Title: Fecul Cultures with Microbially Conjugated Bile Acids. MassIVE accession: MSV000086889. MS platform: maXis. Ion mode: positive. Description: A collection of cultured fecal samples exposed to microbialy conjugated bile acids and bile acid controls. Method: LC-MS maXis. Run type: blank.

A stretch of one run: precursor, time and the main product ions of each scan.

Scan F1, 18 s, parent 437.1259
mz,intensity
164.9295,16
204.9192,3
287.0787,3
305.0840,4
306.8721,3
437.1265,100

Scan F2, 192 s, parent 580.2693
mz,intensity
111.0875,5
116.0717,6
213.1583,6
226.1146,12
290.0347,5
301.0714,100
301.1506,5
302.0739,16
303.0659,8
337.0915,6

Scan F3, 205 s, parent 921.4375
mz,intensity
153.0651,41
163.0724,40
216.1493,37
284.1654,55
341.1729,37
460.2623,49
484.7337,38
527.3170,38
805.9023,40
921.4254,100

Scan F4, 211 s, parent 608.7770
mz,intensity
102.0565,8
177.1050,13
188.1000,18
189.0854,100
284.1611,10
285.1685,8
341.1852,9
375.1520,9
460.2550,9
488.2518,9

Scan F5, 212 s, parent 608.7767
mz,intensity
173.0907,9
188.1022,21
189.0863,100
190.0896,21
256.1645,14
347.1845,9
375.1672,9
488.2494,11
541.2184,17
543.2448,9

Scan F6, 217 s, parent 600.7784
mz,intensity
143.0775,12
171.0725,22
173.0893,100
188.1000,30
189.0847,10
256.1595,15
284.1548,10
375.1721,9
488.2334,13
541.2266,30

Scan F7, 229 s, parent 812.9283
mz,intensity
213.1579,14
246.1415,38
284.1244,38
359.2313,27
397.2039,28
625.3178,38
642.3442,100
643.3466,35
644.3360,16
739.9078,17

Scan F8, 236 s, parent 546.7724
mz,intensity
104.0531,9
129.0984,9
159.0892,9
183.1496,16
188.0681,100
189.0849,22
205.0973,42
206.1019,9
211.1433,18
415.2288,13

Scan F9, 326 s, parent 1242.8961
mz,intensity
373.2733,15
426.3208,100
427.3237,27
817.5843,90
818.5889,47
819.5921,12
834.6122,41
835.6165,21
836.6196,6
839.5672,10

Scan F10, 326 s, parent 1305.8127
mz,intensity
489.2367,51
490.2315,22
839.5631,52
840.5724,69
841.5838,23
861.5688,8
897.5260,100
898.5265,48
899.5272,42
900.5113,15

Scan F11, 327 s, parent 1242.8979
mz,intensity
373.2715,12
426.3194,81
427.3227,20
817.5793,100
818.5828,53
819.5857,14
834.6045,53
835.6083,29
836.6085,7
839.5616,9

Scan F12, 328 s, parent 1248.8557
mz,intensity
426.3177,29
427.3228,21
431.2751,47
818.5814,24
819.5813,20
835.6066,13
836.6102,13
839.5588,100
840.5628,54
841.5630,17
